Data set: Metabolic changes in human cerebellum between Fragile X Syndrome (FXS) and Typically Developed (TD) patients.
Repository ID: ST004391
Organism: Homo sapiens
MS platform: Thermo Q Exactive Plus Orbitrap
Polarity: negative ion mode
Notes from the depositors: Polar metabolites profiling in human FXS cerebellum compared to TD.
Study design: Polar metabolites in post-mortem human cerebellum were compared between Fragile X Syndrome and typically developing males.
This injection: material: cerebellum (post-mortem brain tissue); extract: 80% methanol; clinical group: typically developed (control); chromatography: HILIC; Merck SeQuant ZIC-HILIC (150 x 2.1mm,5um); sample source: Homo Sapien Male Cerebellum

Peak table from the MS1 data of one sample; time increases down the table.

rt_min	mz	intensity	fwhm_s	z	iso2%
9.77	220.101	2.2e4	8	-	-
9.77	138.019	2.2e4	35	-	-
9.77	83.013	2.1e4	15	-	-
9.77	217.029	2.1e4	7	-	-
9.77	280.973	2.0e4	12	-	-
9.77	144.066	2.0e4	16	-	-
9.77	320.986	2.0e4	9	-	-
9.78	299.015	1.8e5	12	1	-
9.78	232.990	7.5e4	12	-	-
9.78	457.044	2.9e4	9	-	-
9.80	259.023	1.9e5	16	1	-
9.80	174.946	1.1e5	15	-	-
9.80	179.884	7.4e4	15	-	-
9.80	374.957	7.0e4	10	-	-
9.80	280.979	6.6e4	10	-	-
9.80	440.957	4.8e4	9	1	40
9.80	139.006	4.3e4	13	-	-
9.80	319.037	4.3e4	8	-	-
9.80	140.071	3.8e4	32	-	-
9.80	321.064	3.7e4	7	-	-
9.80	378.907	3.7e4	10	-	-
9.80	409.146	3.4e4	15	-	-
9.80	438.957	3.2e4	7	-	-
9.80	376.952	3.2e4	9	-	-
9.80	437.958	3.1e4	7	-	-
9.80	439.959	2.8e4	7	-	-
9.80	180.899	2.4e4	9	-	-
9.80	295.989	2.1e4	10	-	-
9.80	231.098	1.0e5	9	-	-
9.80	500.093	2.4e4	9	-	-
9.80	439.086	2.0e4	16	-	-
9.82	198.893	1.1e5	16	-	-
9.82	358.948	6.5e4	12	-	-
9.82	254.913	4.8e4	16	-	-
9.82	298.046	4.5e4	12	-	-
9.82	170.938	4.4e4	13	-	-
9.82	430.930	4.0e4	12	-	-
9.82	357.000	3.2e4	12	-	-
9.82	275.872	2.9e4	17	-	-
9.82	437.177	2.9e4	12	1	-
9.82	111.008	2.8e4	17	-	-
9.82	472.934	2.7e4	12	-	-
9.82	396.992	2.6e4	9	-	-
9.82	126.055	2.4e4	6	-	-
9.82	452.913	2.3e4	13	-	-
9.82	268.916	2.3e4	10	-	-
9.82	72.992	2.1e4	12	-	-
9.82	236.902	2.0e4	9	-	-
9.82	114.055	2.0e4	6	-	-
9.83	260.125	3.2e4	13	-	-
9.83	446.821	2.4e4	22	-	-
9.85	198.917	5.7e4	32	-	-
9.85	214.879	5.3e4	64	-	-
9.85	377.990	4.3e4	8	-	-
9.85	98.973	3.5e4	25	-	-
9.85	352.862	2.1e4	34	-	-
9.85	428.856	2.1e4	13	-	-
9.85	110.999	2.1e4	7	-	-
9.85	100.003	2.0e4	31	-	-
9.87	274.873	1.5e5	20	-	-
9.87	308.058	7.5e4	38	-	-
9.87	144.959	6.3e4	10	-	-
9.87	126.948	5.3e4	15	-	-
9.87	336.888	5.2e4	29	-	-
9.87	100.932	4.7e4	16	-	-
9.87	423.162	4.6e4	12	1	-
9.87	215.936	4.6e4	10	-	-
9.87	330.880	2.8e4	25	-	-
9.87	450.839	2.0e4	22	-	-
9.88	233.939	4.9e4	14	1	-
9.90	314.906	1.2e5	25	-	-
9.90	232.902	6.7e4	29	-	-
9.90	250.856	5.8e4	29	-	-
9.90	292.924	4.8e4	16	-	-
9.90	116.923	3.2e4	10	-	-
9.90	532.842	2.4e4	10	-	-
9.90	186.114	2.3e4	7	-	-
9.90	445.054	1.0e5	10	1	-
9.92	412.883	4.9e4	17	-	-
9.92	113.023	3.2e4	47	-	-
9.92	97.028	3.0e4	7	-	-
9.92	230.945	2.6e4	13	-	-
9.92	288.977	2.4e4	10	-	-
9.92	126.030	2.2e4	54	-	-
9.92	388.959	3.5e4	10	1	-
9.94	189.051	2.9e4	9	-	-
9.94	505.989	2.3e4	15	-	-
9.94	159.964	2.2e4	10	-	-
9.95	289.033	1.1e5	13	-	-
9.97	132.056	1.8e5	6	-	-
9.97	131.035	1.2e5	6	-	-
9.97	148.051	1.2e5	6	-	-
9.97	163.062	1.0e5	6	-	-
9.97	157.051	1.0e5	6	-	-
9.97	130.040	8.5e4	4	-	-
9.97	186.078	8.1e4	6	-	-
9.97	122.035	8.1e4	6	-	-
9.97	134.035	7.9e4	6	-	-
9.97	150.066	7.5e4	6	-	-
9.97	136.051	7.4e4	6	-	-
9.97	120.056	7.0e4	6	-	-
9.97	91.029	6.7e4	6	-	-
9.97	121.051	6.2e4	6	-	-
9.97	214.859	6.1e4	57	-	-
9.97	162.066	5.6e4	6	-	-
9.97	105.045	4.9e4	9	-	-
9.97	137.035	3.0e4	9	-	-
9.97	434.864	2.6e4	22	-	-
9.97	182.854	2.5e4	16	-	-
9.97	183.138	2.3e4	7	-	-
9.97	181.946	2.1e4	6	-	-
9.97	255.100	2.0e4	3	-	-
9.97	136.039	2.0e4	7	-	-
9.99	84.008	1.9e5	7	-	-
9.99	87.044	1.2e5	83	-	-
10.00	274.141	3.5e4	10	1	-
10.02	170.899	1.2e5	70	-	-
10.02	158.943	7.4e4	69	-	-
10.02	250.866	7.1e4	25	-	-
10.02	136.961	5.1e4	34	-	-
10.02	348.843	3.3e4	26	-	-
10.02	236.874	3.2e4	4	-	-
10.02	171.897	2.9e4	34	-	-
10.02	370.825	2.0e4	35	-	-
10.04	238.910	3.8e4	19	-	-
10.04	180.951	2.7e4	38	-	-
10.04	560.141	2.4e4	12	-	-
10.04	292.837	2.3e4	38	-	-
10.04	260.892	2.1e4	29	-	-
10.04	134.924	2.1e4	32	-	-
10.07	306.940	5.0e4	22	1	-
10.07	144.915	2.2e4	9	-	-
10.09	218.852	3.8e4	47	-	-
10.09	127.039	2.0e4	19	-	-
10.11	294.831	1.5e5	35	1	-
10.11	217.854	1.3e5	54	-	-
10.11	172.894	5.8e4	67	-	-
10.11	316.854	4.7e4	29	-	-
10.11	220.900	4.0e4	26	-	-
10.11	207.014	2.7e4	10	-	-
10.11	94.925	2.7e4	29	-	-
10.11	274.844	2.1e4	30	-	-
10.12	565.049	1.4e5	12	-	-
10.14	92.928	1.5e5	22	-	-
10.14	272.884	6.0e4	50	-	-
10.14	116.923	2.9e4	7	-	-
10.14	136.949	2.8e4	31	-	-
10.14	175.062	2.7e4	9	-	-
10.14	162.066	2.5e4	6	-	-
10.16	272.849	5.7e4	23	-	-
10.16	148.051	4.8e4	10	-	-
10.16	122.035	4.4e4	12	-	-
10.16	236.887	3.6e4	44	-	-
10.16	252.862	3.3e4	26	-	-
10.16	105.045	3.0e4	10	-	-
10.16	566.052	2.4e4	12	1	-
10.16	233.908	2.4e4	13	-	-
10.16	138.019	2.3e4	25	-	-
10.16	118.040	2.2e4	12	-	-
10.16	183.102	2.1e4	13	-	-
10.19	189.051	3.4e4	13	-	-
10.19	124.050	2.4e4	9	-	-
10.19	201.113	2.3e4	9	-	-
10.19	289.116	2.4e4	9	-	-
10.21	118.950	7.2e4	73	-	-
10.21	126.055	2.1e4	12	-	-
10.21	147.028	2.0e4	13	-	-
10.24	174.917	3.7e4	37	-	-
10.24	182.854	2.4e4	13	-	-
10.26	143.915	1.5e5	10	-	-
10.26	110.999	2.5e4	76	-	-
10.26	137.023	2.2e4	22	-	-
10.26	276.866	2.1e4	20	-	-
10.29	129.055	1.6e5	18	-	-
10.29	83.013	2.3e4	9	-	-
10.29	340.937	2.2e4	13	-	-
10.29	150.001	2.2e4	28	-	-
10.29	338.989	2.0e4	9	-	-
10.31	116.931	3.4e4	35	-	-
10.33	357.000	3.0e4	11	-	-
10.34	358.948	3.7e4	12	-	-
10.36	131.035	6.2e4	6	-	-
10.36	130.040	5.0e4	9	-	-
10.36	105.045	4.3e4	15	-	-
10.36	113.034	2.4e4	35	-	-
10.36	164.954	2.1e4	13	-	-
10.38	126.055	2.2e4	28	-	-
10.41	183.138	3.4e4	20	-	-
10.41	122.966	2.7e4	9	-	-
10.41	107.049	2.3e4	50	-	-
10.43	132.056	1.4e5	10	-	-
10.43	425.081	7.9e4	10	1	9
10.43	175.062	4.6e4	9	-	-
10.43	133.051	4.1e4	9	-	-
10.43	239.996	3.7e4	8	-	-
10.43	162.066	3.2e4	10	-	-
10.43	124.050	2.9e4	15	-	-
10.43	156.066	2.7e4	13	-	-
10.43	200.056	2.6e4	6	-	-
10.43	484.993	2.4e4	9	1	18
10.43	143.034	2.2e4	6	-	-
10.43	189.077	2.1e4	9	-	-
10.44	423.043	6.2e4	12	-	-
10.44	629.276	3.7e4	8	1	-
10.44	438.083	3.3e4	9	-	-
10.44	445.025	2.6e4	12	-	-
10.44	643.291	2.1e4	10	1	-
10.46	401.061	1.9e5	10	1	3
10.46	401.015	1.1e5	9	1	-
10.46	130.032	7.4e4	12	-	-
10.46	347.047	3.6e4	10	-	-
10.46	615.260	3.1e4	10	1	-
10.46	607.175	2.8e4	6	1	-
10.46	456.981	2.7e4	12	1	59
10.46	424.991	2.3e4	10	1	-
10.46	325.066	1.6e5	11	1	-
10.46	341.039	3.4e4	10	1	-
10.46	359.003	2.7e4	12	-	-
10.48	275.089	4.9e4	9	-	-
10.48	386.006	3.6e4	9	1	-
10.48	183.102	2.4e4	40	-	-
10.48	439.017	2.1e4	12	-	-
10.50	148.051	7.4e4	16	-	-
10.50	136.051	6.8e4	15	-	-
10.50	134.035	5.0e4	26	-	-
10.50	121.051	4.1e4	15	-	-
10.50	118.040	3.9e4	10	-	-
10.50	100.003	2.5e4	32	-	-
10.50	380.985	2.3e4	12	1	-
10.50	228.089	2.1e4	4	-	-
10.53	163.062	6.4e4	18	-	-
10.53	92.024	5.5e4	28	-	-
10.53	122.035	4.7e4	15	-	-
10.53	82.028	3.7e4	23	-	-
10.53	198.917	2.2e4	6	-	-
10.55	129.055	1.4e5	19	-	-
10.55	116.932	3.8e4	13	-	-
10.55	116.924	3.0e4	9	-	-
10.55	152.923	2.6e4	60	-	-
10.55	115.050	2.1e4	37	-	-
10.58	92.928	1.6e5	34	-	-
10.58	210.892	3.5e4	35	-	-
10.58	99.007	2.4e4	95	-	-
10.58	180.951	2.2e4	15	-	-
10.58	218.852	2.1e4	25	-	-
10.60	289.068	4.0e4	10	-	-
10.60	138.940	2.4e4	7	-	-
10.60	314.943	2.2e4	10	-	-
10.63	183.138	2.5e4	41	-	-
10.63	281.005	5.8e4	9	-	-
10.65	358.948	6.5e4	9	-	-
10.65	184.985	4.8e4	25	-	-
10.65	122.035	4.4e4	6	-	-
10.65	136.051	4.3e4	6	-	-
10.65	260.078	3.7e4	9	1	-
10.65	136.948	2.2e4	29	-	-
10.68	378.981	3.1e4	9	-	-
10.68	248.973	2.0e4	10	-	-
10.72	74.992	3.0e4	57	-	-
10.72	99.044	2.3e4	25	-	-
10.72	138.019	2.3e4	18	-	-
10.72	143.034	2.3e4	13	-	-
10.75	84.008	1.8e5	9	-	-
10.75	143.915	1.4e5	31	-	-
10.75	116.931	3.4e4	34	-	-
10.75	130.925	2.3e4	25	-	-
10.75	220.887	2.1e4	4	-	-
10.77	123.044	1.2e5	48	-	-
10.77	136.918	4.2e4	89	-	-
10.77	164.954	2.3e4	9	-	-
10.77	166.957	2.2e4	20	-	-
10.80	143.070	1.2e5	16	-	-
10.80	220.101	2.3e4	7	-	-
10.82	171.897	2.3e4	19	-	-
10.85	115.039	1.4e5	12	-	-
10.85	107.035	7.5e4	7	-	-
10.85	166.974	5.1e4	9	-	-
10.85	88.987	3.7e4	15	-	-
10.85	148.051	3.1e4	6	-	-
10.85	109.941	2.6e4	31	-	-
10.85	120.056	2.5e4	6	-	-
10.85	130.040	2.1e4	6	-	-
10.85	178.933	2.0e4	23	-	-
10.87	136.051	3.2e4	6	-	-
10.87	166.858	2.3e4	35	-	-
10.87	107.049	2.3e4	13	-	-
10.87	134.035	2.1e4	9	-	-
10.87	132.899	2.0e4	31	-	-
10.89	84.008	1.5e5	7	-	-
10.89	116.923	3.7e4	16	-	-
10.89	201.113	2.1e4	38	-	-
10.92	129.055	1.6e5	25	-	-
10.92	243.062	3.5e4	10	-	-
10.92	202.890	2.4e4	32	-	-
10.92	305.069	2.1e4	9	-	-
10.94	667.066	1.2e5	11	1	49
10.94	611.145	6.9e4	10	1	11
10.94	275.089	3.3e4	10	-	-
10.94	333.029	3.2e4	9	-	-
10.94	138.019	2.0e4	25	-	-
10.97	261.073	8.5e4	9	1	-
10.97	116.924	3.0e4	13	-	-
10.97	74.992	3.0e4	13	-	-
10.99	143.915	1.5e5	19	-	-
10.99	670.064	2.3e4	8	-	-
11.02	163.061	6.5e4	7	-	-
11.02	136.051	6.4e4	7	-	-
11.02	122.035	4.9e4	7	-	-
11.02	150.066	4.2e4	10	-	-
11.02	187.061	2.3e4	6	-	-
11.02	134.915	2.2e4	18	-	-
11.04	161.913	1.4e5	153	-	-
11.04	138.970	4.9e4	12	-	-
11.04	247.057	4.6e4	12	1	-
11.04	183.967	3.4e4	82	-	-
11.04	194.927	2.6e4	7	-	-
11.04	207.139	2.2e4	22	-	-
11.04	337.797	2.1e4	23	-	-
11.05	340.796	2.7e4	18	-	-
11.05	338.795	2.2e4	19	-	-
11.07	118.941	1.2e5	12	-	-
11.07	196.885	9.8e4	9	-	-
11.07	216.919	5.7e4	10	-	-
11.07	216.909	4.9e4	9	-	-
11.07	98.955	4.8e4	12	-	-
11.07	214.870	3.3e4	9	-	-
11.07	210.882	3.0e4	12	-	-
11.07	72.008	2.5e4	10	-	-
11.07	295.831	2.2e4	10	-	-
11.07	174.908	2.2e4	12	-	-
11.09	170.889	6.7e4	10	-	-
11.09	442.018	5.9e4	15	1	-
11.09	158.934	4.6e4	15	-	-
11.09	218.852	2.7e4	9	-	-
11.09	334.798	2.2e4	15	-	-
11.11	168.102	3.5e4	38	-	-
11.11	127.039	2.3e4	6	-	-
11.14	115.039	1.6e5	18	-	-
11.14	133.065	2.1e4	20	-	-
11.16	78.958	1.6e5	10	-	-
11.16	143.070	1.3e5	42	-	-
11.19	143.915	1.6e5	15	-	-
11.19	132.056	1.4e5	6	-	-
11.19	131.034	5.7e4	18	-	-
11.19	150.066	5.1e4	6	-	-
11.19	183.102	2.5e4	13	-	-
11.19	173.008	2.3e4	9	-	-
11.21	116.932	3.4e4	10	-	-
11.24	92.928	1.7e5	47	-	-
11.24	214.908	2.4e4	19	-	-
11.26	115.039	1.7e5	15	-	-
11.26	174.917	2.2e4	16	-	-
11.26	202.890	2.2e4	21	-	-
11.26	136.039	2.1e4	15	-	-
11.29	99.044	2.5e4	60	-	-
11.29	168.910	2.0e4	6	-	-
11.29	143.034	2.0e4	15	-	-
11.31	224.916	3.1e4	13	-	-
11.31	164.954	2.5e4	50	-	-
11.33	125.035	2.4e4	6	-	-
11.36	148.051	6.0e4	9	-	-
11.36	136.051	5.4e4	12	-	-
11.36	134.035	5.3e4	7	-	-
11.36	122.035	5.1e4	7	-	-
11.36	82.028	4.6e4	13	-	-
11.36	92.024	3.9e4	15	-	-
11.36	121.051	3.7e4	9	-	-
11.36	175.062	3.6e4	6	-	-
11.36	105.045	3.2e4	10	-	-
11.36	133.051	3.1e4	6	-	-
11.36	107.024	3.1e4	7	-	-
11.36	186.078	3.0e4	10	-	-
11.36	138.066	2.8e4	7	-	-
11.36	147.067	2.5e4	4	-	-
11.36	110.035	2.4e4	6	-	-
11.36	149.046	2.4e4	9	-	-
11.36	162.066	2.2e4	9	-	-
11.36	625.187	2.2e4	16	-	-
11.36	189.077	2.2e4	7	-	-
11.36	187.061	2.2e4	7	-	-
11.36	111.055	2.1e4	26	-	-
11.38	100.984	1.7e5	48	-	-
11.38	107.035	1.7e5	9	-	-
11.38	116.931	4.6e4	19	-	-
11.38	604.071	3.7e4	12	1	-
11.38	130.040	3.1e4	6	-	-
11.38	188.939	2.4e4	42	-	-
11.43	143.915	1.5e5	28	-	-
11.43	135.894	3.5e4	94	-	-
11.43	138.019	2.4e4	58	-	-
11.48	129.055	1.5e5	29	-	-
11.48	220.147	3.4e4	5	-	-
11.48	141.055	2.3e4	15	-	-
11.50	131.082	5.8e4	19	-	-
11.50	91.029	4.8e4	16	-	-
11.50	174.917	2.2e4	9	-	-
11.53	116.931	3.7e4	20	-	-
11.55	234.839	3.1e4	32	-	-
11.55	138.940	2.5e4	61	-	-
11.55	151.039	2.5e4	85	-	-
